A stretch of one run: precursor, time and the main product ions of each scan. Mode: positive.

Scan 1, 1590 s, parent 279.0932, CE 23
peak_mz,intensity
120.1186,4
194.9376,4
213.1631,4
241.0627,4
279.0932,100

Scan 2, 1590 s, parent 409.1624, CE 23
peak_mz,intensity
54.9429,9
83.0700,9
136.0149,9
184.1269,10
228.9658,13
265.9845,11
282.1071,8
409.1619,100

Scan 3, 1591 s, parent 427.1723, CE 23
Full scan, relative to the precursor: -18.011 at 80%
peak_mz,intensity
75.0839,6
77.8801,5
118.9279,6
132.9990,7
137.0955,6
204.1579,6
228.9616,11
257.0708,6
427.1729,100

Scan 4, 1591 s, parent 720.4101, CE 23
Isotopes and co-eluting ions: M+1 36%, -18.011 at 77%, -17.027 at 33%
peak_mz,intensity
78.8779,55
136.9211,51
142.0218,55
155.9109,49
202.0894,100
324.0085,49
345.8604,49
358.7614,68
569.0604,55

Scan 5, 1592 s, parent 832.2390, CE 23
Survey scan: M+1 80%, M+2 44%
peak_mz,intensity
156.8763,7
203.0697,6
221.0849,11
228.9602,8
281.0515,16
299.0625,28
355.0700,100
359.0292,13
481.7714,7
503.1125,9
677.9440,8

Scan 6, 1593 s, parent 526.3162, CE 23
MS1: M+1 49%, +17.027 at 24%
peak_mz,intensity
70.9201,36
97.0888,34
112.1388,43
133.0857,48
228.9665,57
308.8423,43
327.2015,100
478.2173,34
481.2258,33
503.4567,42
516.1961,42
516.8229,42

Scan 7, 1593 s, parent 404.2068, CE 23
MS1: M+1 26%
peak_mz,intensity
87.9819,49
201.2541,46
202.0893,100
222.1964,59
228.9629,86
239.8780,48

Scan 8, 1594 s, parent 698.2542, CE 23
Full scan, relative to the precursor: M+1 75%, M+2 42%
peak_mz,intensity
77.9862,72
79.0081,76
109.9502,89
123.9434,68
155.0404,65
369.1210,100
433.0902,74

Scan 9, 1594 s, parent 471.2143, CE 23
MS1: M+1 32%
peak_mz,intensity
123.9764,3
148.0061,2
163.1919,3
228.9654,5
352.1974,3
360.2048,3
399.3686,3
446.0797,2
471.2136,100

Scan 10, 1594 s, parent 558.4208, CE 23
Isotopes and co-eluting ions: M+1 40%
peak_mz,intensity
89.0596,95
116.8993,49
228.9661,100
485.1660,58
540.3960,52
541.3983,80

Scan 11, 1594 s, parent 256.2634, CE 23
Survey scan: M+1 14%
peak_mz,intensity
256.2631,100

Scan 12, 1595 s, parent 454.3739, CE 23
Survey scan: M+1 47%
peak_mz,intensity
69.0694,60
155.1913,64
228.9668,100
241.2491,52
260.3005,50
269.1471,54
352.8109,56

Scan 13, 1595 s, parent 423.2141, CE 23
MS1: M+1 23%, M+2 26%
peak_mz,intensity
133.0860,1
159.0094,1
175.9358,1
228.9684,1
233.2298,1
287.3366,1
326.2705,1
423.2139,100

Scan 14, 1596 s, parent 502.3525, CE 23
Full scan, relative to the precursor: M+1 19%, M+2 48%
peak_mz,intensity
57.0195,47
73.0557,45
85.9028,50
129.8936,47
281.0501,67
299.0612,100
359.2913,50
415.0358,74

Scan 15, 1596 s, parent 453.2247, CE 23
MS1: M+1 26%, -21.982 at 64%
peak_mz,intensity
89.0599,6
172.0045,4
203.0971,4
453.2243,100

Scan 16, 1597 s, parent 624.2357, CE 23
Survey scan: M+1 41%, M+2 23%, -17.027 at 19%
peak_mz,intensity
71.9096,75
92.0026,100
133.9140,65
163.1906,71
301.8932,79
329.2313,79

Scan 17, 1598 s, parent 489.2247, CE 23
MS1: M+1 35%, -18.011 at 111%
peak_mz,intensity
175.9312,2
208.9001,2
271.7294,2
418.9971,3
475.5611,2
489.2251,100

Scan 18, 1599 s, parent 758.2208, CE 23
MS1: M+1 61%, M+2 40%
peak_mz,intensity
149.0449,15
184.0730,11
221.0842,18
225.0437,9
239.0952,24
281.0508,43
299.0613,100
341.0177,14
355.0699,47
359.0283,38
415.0358,58
429.0884,70
503.1075,56
758.2148,9

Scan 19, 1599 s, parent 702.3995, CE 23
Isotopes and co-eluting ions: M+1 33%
peak_mz,intensity
89.0598,69
104.8523,35
133.0862,83
141.1095,30
177.1121,38
228.9724,34
306.7053,29
503.3068,100

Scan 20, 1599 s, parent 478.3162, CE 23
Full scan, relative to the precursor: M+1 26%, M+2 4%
peak_mz,intensity
56.0047,73
63.0065,85
77.8744,73
80.9850,74
84.0430,82
180.8375,80
228.9602,90
228.9735,100
403.1208,83

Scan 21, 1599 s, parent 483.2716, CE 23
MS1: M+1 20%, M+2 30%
peak_mz,intensity
85.1013,28
85.9080,37
133.0858,100
177.1115,53
190.1031,32
208.8909,35
228.9669,69
273.2422,35
467.3577,52

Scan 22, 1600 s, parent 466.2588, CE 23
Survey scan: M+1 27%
peak_mz,intensity
64.0549,50
93.0174,47
108.8857,53
143.8304,55
161.8690,48
202.0894,100
266.2010,52
275.1493,49

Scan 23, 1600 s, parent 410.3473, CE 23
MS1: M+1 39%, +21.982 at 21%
peak_mz,intensity
65.0372,64
76.9705,66
90.0632,87
94.9459,59
95.0649,68
103.9675,64
160.8191,75
228.9641,100
271.3317,63
308.3079,62
367.8683,69

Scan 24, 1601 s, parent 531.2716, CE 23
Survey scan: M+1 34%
peak_mz,intensity
104.0322,3
104.9814,3
176.0721,2
228.9698,4
325.0545,2
332.0439,2
339.8990,2
531.2712,100

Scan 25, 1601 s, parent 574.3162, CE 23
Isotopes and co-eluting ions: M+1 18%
peak_mz,intensity
189.1004,46
228.9678,100
327.2044,43
485.4650,60

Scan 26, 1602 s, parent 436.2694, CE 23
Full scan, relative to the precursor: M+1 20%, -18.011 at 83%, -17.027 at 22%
peak_mz,intensity
84.9413,46
88.9783,57
202.0894,100
207.2332,51
228.9705,67
251.8902,46
274.8108,47
311.9953,52
341.1443,49
381.6544,50

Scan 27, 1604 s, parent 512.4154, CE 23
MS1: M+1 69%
peak_mz,intensity
71.9385,19
77.8969,17
133.0861,44
177.1115,22
202.0893,34
318.3515,18
327.2010,100

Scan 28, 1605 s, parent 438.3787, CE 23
peak_mz,intensity
120.9824,47
228.9642,100
266.1077,52

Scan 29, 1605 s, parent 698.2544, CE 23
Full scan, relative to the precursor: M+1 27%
peak_mz,intensity
80.9478,56
93.9588,54
138.0708,52
152.1705,52
180.8455,57
202.0894,100
256.0449,50
279.1302,54
295.1046,52
369.1220,88

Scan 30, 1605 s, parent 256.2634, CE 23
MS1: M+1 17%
peak_mz,intensity
256.2631,100

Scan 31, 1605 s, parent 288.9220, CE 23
peak_mz,intensity
123.0443,46
171.0141,57
198.8477,40
228.9665,66
256.2640,100
281.7809,47

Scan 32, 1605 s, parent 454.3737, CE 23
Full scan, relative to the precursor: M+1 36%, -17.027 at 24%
peak_mz,intensity
228.9657,100
387.0880,48
416.5102,58

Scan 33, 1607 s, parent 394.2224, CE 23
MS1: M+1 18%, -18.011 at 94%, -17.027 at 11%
peak_mz,intensity
114.0601,95
124.9571,100
181.9487,91
272.1983,89

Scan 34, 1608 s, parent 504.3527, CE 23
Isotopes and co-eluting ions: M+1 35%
peak_mz,intensity
76.9880,57
83.8838,53
94.0476,49
100.9264,57
151.0123,47
228.9615,58
262.2599,52
268.0845,63
299.0619,57
353.7228,56
416.0363,100
451.0699,59

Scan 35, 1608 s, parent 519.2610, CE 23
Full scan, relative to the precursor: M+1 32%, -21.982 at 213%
peak_mz,intensity
88.9781,2
189.7733,2
278.0879,2
519.2606,100

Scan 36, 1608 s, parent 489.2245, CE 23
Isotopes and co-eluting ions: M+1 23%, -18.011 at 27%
peak_mz,intensity
52.9411,2
58.0900,1
72.0840,2
161.1715,2
176.8020,2
190.0704,2
228.9654,2
267.0001,2
295.8602,2
400.9868,2
431.3920,2
438.2112,2
489.2251,100

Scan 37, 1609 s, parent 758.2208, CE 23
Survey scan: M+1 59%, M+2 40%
peak_mz,intensity
149.0450,17
184.0735,23
221.0849,18
225.0431,13
228.9705,9
239.0950,18
281.0509,36
295.1033,9
299.0616,100
355.0700,50
359.0285,36
415.0352,46
429.0888,66
503.1064,55

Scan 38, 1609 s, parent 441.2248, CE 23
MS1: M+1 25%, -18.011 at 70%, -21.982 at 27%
peak_mz,intensity
53.9097,1
228.9717,1
243.8866,1
441.2245,100

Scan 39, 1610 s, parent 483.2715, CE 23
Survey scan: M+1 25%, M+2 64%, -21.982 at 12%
peak_mz,intensity
91.9012,89
126.8946,72
181.8388,96
228.9635,90
317.2124,100
384.3989,92
449.4309,75
467.3595,96
476.0687,84

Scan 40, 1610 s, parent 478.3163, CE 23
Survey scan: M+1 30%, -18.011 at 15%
peak_mz,intensity
58.6064,55
62.9877,63
79.5081,58
110.5284,68
141.4817,67
162.7866,56
202.0894,100
228.7067,59
246.4113,73
387.9518,67

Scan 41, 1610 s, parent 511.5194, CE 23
peak_mz,intensity
55.8967,66
89.0598,100
90.0415,71
169.8464,86
180.8057,74
181.2328,75
327.2039,84
383.3134,75
438.4607,75

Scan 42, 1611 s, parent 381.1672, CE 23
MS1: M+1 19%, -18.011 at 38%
peak_mz,intensity
140.1689,2
167.8943,2
202.0893,3
228.9687,3
381.1670,100

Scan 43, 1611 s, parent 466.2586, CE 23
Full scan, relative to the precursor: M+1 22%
peak_mz,intensity
62.0126,75
62.9894,95
70.9047,81
78.0540,83
92.0658,92
153.9835,89
406.7737,100

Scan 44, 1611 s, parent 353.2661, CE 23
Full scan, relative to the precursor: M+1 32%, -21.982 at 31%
peak_mz,intensity
105.0956,2
220.2740,2
228.9606,2
353.2664,100

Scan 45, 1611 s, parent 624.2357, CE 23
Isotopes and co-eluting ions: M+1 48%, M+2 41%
peak_mz,intensity
127.1214,90
145.9896,91
340.9809,100
521.8976,93
579.4767,92
619.5873,98

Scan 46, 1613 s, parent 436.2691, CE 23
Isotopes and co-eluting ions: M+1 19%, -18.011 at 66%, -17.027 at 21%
peak_mz,intensity
60.0365,57
88.9783,55
199.8816,56
202.0894,100
228.9628,93

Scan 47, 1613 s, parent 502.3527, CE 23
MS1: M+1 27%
peak_mz,intensity
55.9555,66
65.9301,71
94.9921,67
228.9605,78
228.9723,72
234.8481,69
281.0511,85
299.0617,100
390.2587,54
415.0358,96

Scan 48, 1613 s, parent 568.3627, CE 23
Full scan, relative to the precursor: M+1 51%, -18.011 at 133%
peak_mz,intensity
76.0910,98
82.9743,87
94.0055,98
155.9171,100
250.8107,87

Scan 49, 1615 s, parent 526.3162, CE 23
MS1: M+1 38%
peak_mz,intensity
116.0599,22
133.0857,37
184.0293,21
194.7902,25
209.0278,21
221.8642,23
228.9623,29
327.2017,100
363.0355,28
478.7601,25

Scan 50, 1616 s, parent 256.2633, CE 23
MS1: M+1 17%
peak_mz,intensity
256.2632,100

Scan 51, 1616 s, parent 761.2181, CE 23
peak_mz,intensity
115.0597,5
184.0734,100
202.0892,9
228.9653,5
299.0619,9
301.0602,5
302.0595,5
335.6658,4
356.0700,5
494.7191,4
505.1057,5
506.1055,6
556.1645,4
593.5901,5

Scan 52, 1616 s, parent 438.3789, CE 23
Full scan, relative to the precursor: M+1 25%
peak_mz,intensity
95.9181,53
108.9241,59
131.0886,58
131.1117,56
202.0894,100
217.9048,59
226.9355,51
313.2007,64
345.7861,56
357.7554,64

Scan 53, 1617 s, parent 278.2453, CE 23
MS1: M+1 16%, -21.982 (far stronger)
peak_mz,intensity
67.9625,3
131.0305,3
139.8572,3
140.0815,3
202.0893,6
278.2451,100

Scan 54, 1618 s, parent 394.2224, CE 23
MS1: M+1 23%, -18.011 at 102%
peak_mz,intensity
88.9780,63
202.0893,92
228.9654,100

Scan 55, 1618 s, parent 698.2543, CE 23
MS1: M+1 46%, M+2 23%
peak_mz,intensity
108.9435,54
129.8887,69
147.0489,55
149.0210,61
202.0894,100
326.2752,50
356.2882,62
504.1968,59

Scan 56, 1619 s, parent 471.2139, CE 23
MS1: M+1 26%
peak_mz,intensity
101.0605,4
112.0290,3
148.9413,3
163.9951,3
202.0658,8
202.0893,7
207.9504,4
261.0403,3
278.7440,3
310.7366,3
328.8563,3
352.1834,4
405.3226,7
471.2139,100

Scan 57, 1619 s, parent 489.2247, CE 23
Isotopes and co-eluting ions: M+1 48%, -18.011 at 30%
peak_mz,intensity
63.0374,1
141.9595,1
215.0798,1
225.1791,2
228.9662,3
248.9678,1
267.8345,1
270.2932,1
345.7453,2
368.0795,1
400.9841,3
489.2250,100

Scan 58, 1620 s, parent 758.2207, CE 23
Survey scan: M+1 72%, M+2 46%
peak_mz,intensity
149.0452,11
167.0557,9
184.0733,25
221.0845,17
225.0427,10
239.0948,14
281.0505,38
299.0615,100
341.0189,9
355.0703,40
359.0279,37
415.0365,44
429.0887,59
503.1061,53

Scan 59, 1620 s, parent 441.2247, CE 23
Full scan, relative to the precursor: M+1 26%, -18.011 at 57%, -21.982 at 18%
peak_mz,intensity
228.9642,2
374.2314,1
441.2244,100

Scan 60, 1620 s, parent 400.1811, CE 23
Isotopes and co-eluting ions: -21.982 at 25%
peak_mz,intensity
86.9800,2
101.9603,3
116.1072,6
134.1179,5
135.1206,3
228.9651,4
340.8879,3
381.3572,5
382.3587,3
400.1811,100

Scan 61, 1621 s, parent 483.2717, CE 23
peak_mz,intensity
133.0857,91
176.8299,63
190.2273,62
213.2713,63
215.8218,56
228.9678,95
296.3338,59
298.1563,60
405.3149,60
467.3563,100

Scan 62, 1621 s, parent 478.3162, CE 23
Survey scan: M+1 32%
peak_mz,intensity
99.9443,48
161.8824,52
177.8715,56
186.1014,45
228.9693,100

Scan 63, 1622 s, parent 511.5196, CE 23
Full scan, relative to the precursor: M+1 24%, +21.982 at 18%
peak_mz,intensity
79.9922,76
94.0859,85
118.0502,85
133.0858,100
205.8215,89

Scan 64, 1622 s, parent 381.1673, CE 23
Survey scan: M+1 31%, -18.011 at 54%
peak_mz,intensity
54.0699,1
88.9784,2
228.9683,2
290.8480,2
381.1672,100

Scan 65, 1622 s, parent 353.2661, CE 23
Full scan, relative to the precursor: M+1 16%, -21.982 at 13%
peak_mz,intensity
73.0149,1
110.9690,2
202.0658,3
228.9593,2
228.9724,2
241.0050,2
353.2660,100

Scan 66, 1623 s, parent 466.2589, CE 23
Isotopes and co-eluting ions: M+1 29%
peak_mz,intensity
50.0008,75
54.0234,97
192.9564,81
227.9573,100
426.3798,93

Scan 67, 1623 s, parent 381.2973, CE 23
peak_mz,intensity
97.0362,4
209.8609,4
228.9699,5
235.2155,5
381.2976,100

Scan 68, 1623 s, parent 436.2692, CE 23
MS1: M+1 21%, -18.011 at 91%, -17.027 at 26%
peak_mz,intensity
83.0780,49
94.0006,57
128.8546,54
202.0894,100
223.9518,48
228.9647,71
400.0326,52

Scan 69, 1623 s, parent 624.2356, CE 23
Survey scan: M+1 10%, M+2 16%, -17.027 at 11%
peak_mz,intensity
119.0939,33
205.7841,33
228.9653,100
262.8970,36
286.0151,33
307.8870,37
320.1734,31

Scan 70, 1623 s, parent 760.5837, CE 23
peak_mz,intensity
184.0732,100
281.0515,23
299.0615,37
300.0627,15
301.0592,20
359.0287,10
361.0268,10
417.0352,14
429.0893,22
430.0899,10
431.0860,26
503.1063,10
505.1064,22
760.5822,18

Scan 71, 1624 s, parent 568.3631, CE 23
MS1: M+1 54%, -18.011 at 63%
peak_mz,intensity
61.2839,71
75.6376,70
107.5644,70
140.1254,68
228.9672,100

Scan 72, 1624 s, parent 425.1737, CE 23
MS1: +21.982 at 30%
peak_mz,intensity
68.8864,9
155.1435,11
162.0322,7
215.1799,8
220.2799,8
228.9625,12
275.1192,7
407.1664,9
425.1746,100

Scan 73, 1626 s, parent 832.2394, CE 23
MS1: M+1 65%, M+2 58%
peak_mz,intensity
100.9884,8
221.0851,26
239.0952,24
281.0515,16
299.0624,40
355.0701,100
359.0300,9
415.0364,8
429.0892,14
667.4268,8

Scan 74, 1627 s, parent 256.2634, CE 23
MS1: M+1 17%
peak_mz,intensity
256.2632,100

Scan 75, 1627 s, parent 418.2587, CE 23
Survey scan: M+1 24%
peak_mz,intensity
162.9113,65
209.1966,67
222.7417,65
228.9632,100
251.9037,69
309.8208,77
322.8957,73

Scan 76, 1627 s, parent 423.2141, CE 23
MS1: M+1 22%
peak_mz,intensity
64.0757,2
70.0485,1
110.0164,1
134.9957,2
283.0161,2
423.2139,100

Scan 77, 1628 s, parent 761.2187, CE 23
peak_mz,intensity
80.9481,5
114.8563,6
184.0732,100
193.2128,4
299.0620,6
301.0587,8
357.0679,7
374.2040,6
416.0369,4
417.0327,5
431.0872,7
432.0881,5
506.1062,5

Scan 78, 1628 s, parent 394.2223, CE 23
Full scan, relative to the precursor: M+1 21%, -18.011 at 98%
peak_mz,intensity
56.9227,84
266.0249,100
330.3674,99
376.9233,87

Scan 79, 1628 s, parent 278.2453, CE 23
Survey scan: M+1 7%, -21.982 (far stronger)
peak_mz,intensity
61.9971,13
153.8374,12
228.9672,16
254.7724,12
278.2454,100

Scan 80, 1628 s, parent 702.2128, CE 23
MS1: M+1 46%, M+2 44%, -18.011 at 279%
peak_mz,intensity
122.8928,100
140.1647,89
184.8129,97
448.8407,89
473.9931,92

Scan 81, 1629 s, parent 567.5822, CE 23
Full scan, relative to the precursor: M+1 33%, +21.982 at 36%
peak_mz,intensity
63.9549,33
71.9258,32
228.9646,100
439.1505,39

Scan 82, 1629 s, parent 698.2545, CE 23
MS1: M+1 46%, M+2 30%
peak_mz,intensity
88.9785,13
140.8323,12
202.0780,100
228.9604,13
228.9725,15
239.0966,15
277.8685,13
295.1041,14
341.6714,12
369.1236,16
437.8017,15

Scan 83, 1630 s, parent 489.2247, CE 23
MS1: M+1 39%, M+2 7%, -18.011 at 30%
peak_mz,intensity
88.9784,2
92.9706,1
108.9851,2
190.9907,1
202.0781,11
228.9689,2
400.0872,2
433.2519,2
489.2258,100

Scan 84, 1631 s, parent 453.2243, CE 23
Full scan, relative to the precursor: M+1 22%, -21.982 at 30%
peak_mz,intensity
78.9071,7
111.1494,6
228.9628,8
264.3119,6
321.8309,6
453.2244,100

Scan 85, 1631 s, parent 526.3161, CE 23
peak_mz,intensity
77.0369,89
216.8632,82
340.6683,87
404.4073,100

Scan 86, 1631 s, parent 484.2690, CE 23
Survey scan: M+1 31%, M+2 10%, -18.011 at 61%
peak_mz,intensity
69.9723,7
97.8796,7
131.8294,8
161.0636,7
228.9590,9
325.1988,9
345.1621,8
428.2869,24
484.2753,100

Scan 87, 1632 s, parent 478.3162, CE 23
peak_mz,intensity
224.9655,87
261.9504,100
330.1546,96
436.8920,98

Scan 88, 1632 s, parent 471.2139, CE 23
peak_mz,intensity
51.9846,4
60.0333,4
164.1209,4
228.9649,7
248.1720,4
279.0280,4
283.9976,4
405.3223,5
430.9834,3
467.7941,4
471.2140,100

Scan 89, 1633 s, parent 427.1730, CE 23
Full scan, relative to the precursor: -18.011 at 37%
peak_mz,intensity
78.0768,4
79.1036,4
150.8675,4
175.1759,4
189.2264,5
371.2212,20
372.7151,5
388.1879,4
427.1724,100

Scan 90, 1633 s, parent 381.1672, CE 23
peak_mz,intensity
88.9782,2
228.9664,2
381.1672,100

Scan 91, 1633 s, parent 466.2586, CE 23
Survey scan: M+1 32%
peak_mz,intensity
83.0852,87
88.0837,90
131.1434,100
139.1124,78
151.0267,82
211.0381,90
271.0236,91

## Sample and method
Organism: Homo sapiens
Mass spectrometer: Thermo Orbitrap Exploris 240
Sample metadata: strain: HFF-hTERT fibroblasts; treatment: mock infection; time: 72 hours post infection; material: cultured fibroblast cells; sample source: Primary human fibroblast cells (HFF)
Title: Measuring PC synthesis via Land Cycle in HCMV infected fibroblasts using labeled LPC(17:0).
